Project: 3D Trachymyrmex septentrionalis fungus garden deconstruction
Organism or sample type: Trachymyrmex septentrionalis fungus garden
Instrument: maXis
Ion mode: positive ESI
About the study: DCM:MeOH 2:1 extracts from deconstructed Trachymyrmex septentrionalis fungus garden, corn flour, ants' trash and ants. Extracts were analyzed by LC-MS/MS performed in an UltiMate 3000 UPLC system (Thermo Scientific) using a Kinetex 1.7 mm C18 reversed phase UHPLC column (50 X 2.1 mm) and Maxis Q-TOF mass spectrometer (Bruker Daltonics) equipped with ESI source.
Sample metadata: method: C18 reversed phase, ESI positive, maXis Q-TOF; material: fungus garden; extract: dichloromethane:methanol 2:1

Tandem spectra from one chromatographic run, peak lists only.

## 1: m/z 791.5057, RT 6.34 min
497.2871 999
498.2888 306
184.0736 143
371.2178 67
499.2916 45
185.0788 29
603.5323 28
317.2086 24
604.5453 18
353.2063 17
372.2228 13

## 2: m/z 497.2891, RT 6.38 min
497.2851 999
371.2189 915
325.2116 198
372.2209 181
353.2086 178
229.0878 84
373.2230 62
354.2143 49
326.2208 34
133.0844 26
189.0680 24
236.1511 23
127.0302 19
355.1446 17
265.1709 15
102.0726 13
344.2276 12
140.0845 12
160.0873 12
155.0410 12
331.1690 12
468.3094 11

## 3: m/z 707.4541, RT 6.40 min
707.4546 999
539.2646 31
649.4460 24
650.4471 10
184.0761 9
540.2668 9

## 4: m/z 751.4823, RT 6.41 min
751.4811 999
184.0724 31
583.2916 16
693.4802 15
694.4817 11
457.3090 8
460.2975 7
606.5485 7
339.2907 6
164.0087 6
607.5655 6
103.0410 5

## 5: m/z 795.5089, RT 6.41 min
795.5095 999
184.0764 20
497.2886 18
737.5031 14
349.2351 13
738.5122 11
133.0891 8
337.2699 8
371.2204 7
627.3028 7
729.4337 7
498.2863 6
317.2134 6
103.0389 5
318.2026 5

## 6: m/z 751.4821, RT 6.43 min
751.4810 999
184.0732 45
467.3087 37
693.4817 22
164.0074 19
709.5135 17
583.2928 17
468.3140 14
568.5021 14
305.2062 12
146.9854 11
268.2719 8
306.2117 8
569.5079 8
694.4941 8
589.5507 7
692.5033 7
606.5516 7
686.4271 7
459.2515 7
562.4897 6
685.4170 6

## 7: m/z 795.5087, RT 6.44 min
795.5068 999
184.0730 384
467.3109 266
317.2065 212
497.2913 184
498.2888 153
499.3033 109
318.2120 104
737.5079 61
468.3297 54
481.2955 53
483.3108 53
146.9852 52
350.1537 49
333.1704 47
500.2823 45
161.1077 44
465.2433 43
612.5282 42
513.2810 41
261.1206 36
501.2647 36

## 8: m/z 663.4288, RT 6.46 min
663.4323 999
622.0383 102
184.0735 62
408.3138 52
605.4252 46
275.1382 42
367.1539 29
351.1851 28
495.2379 27
333.1892 27
335.2227 25
124.1204 21
346.3033 21
384.1623 19
317.2062 19
661.4507 19
123.1207 18
216.1285 18
191.1178 18
246.1473 18
522.2208 17
175.0986 17

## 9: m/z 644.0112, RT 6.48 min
319.2220 999
644.0101 385
351.1581 352
164.1091 270
320.2283 266
311.1155 244
464.3770 172
355.2278 124
351.2543 114
182.1177 111
350.1674 98
349.2761 89
347.1826 87
349.1572 78
152.1089 77
317.2053 76
329.1747 67
346.2651 65
207.1003 64
347.2619 63
131.0817 60
349.2134 60

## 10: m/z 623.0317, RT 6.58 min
540.0057 999
623.0313 981
477.9887 350
558.0171 349
475.9929 253
393.9695 226
455.9858 204
413.9768 146
415.9736 131
331.9527 119
541.0094 98
351.9597 96
289.9425 80
478.9883 56
457.9842 56
353.9558 54
373.9632 49
287.9466 47
391.9739 46
329.9566 46
290.9258 45
416.9578 41

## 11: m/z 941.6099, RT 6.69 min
467.3118 999
497.2858 961
468.3156 294
498.2901 279
499.2981 49
469.3134 47
325.2135 37
371.2197 29
495.2765 25
326.2191 22
465.2950 17
466.2980 13
496.2693 12

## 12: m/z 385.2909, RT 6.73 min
385.2932 999
219.1651 105
366.3499 93
324.3189 88
383.2781 80
204.1030 70
131.0844 67
259.1548 67
184.0738 65
216.1728 65
229.0722 65
206.2022 63
97.0956 61
102.0941 60
163.0878 59
201.1259 59
145.0701 56
245.0832 54
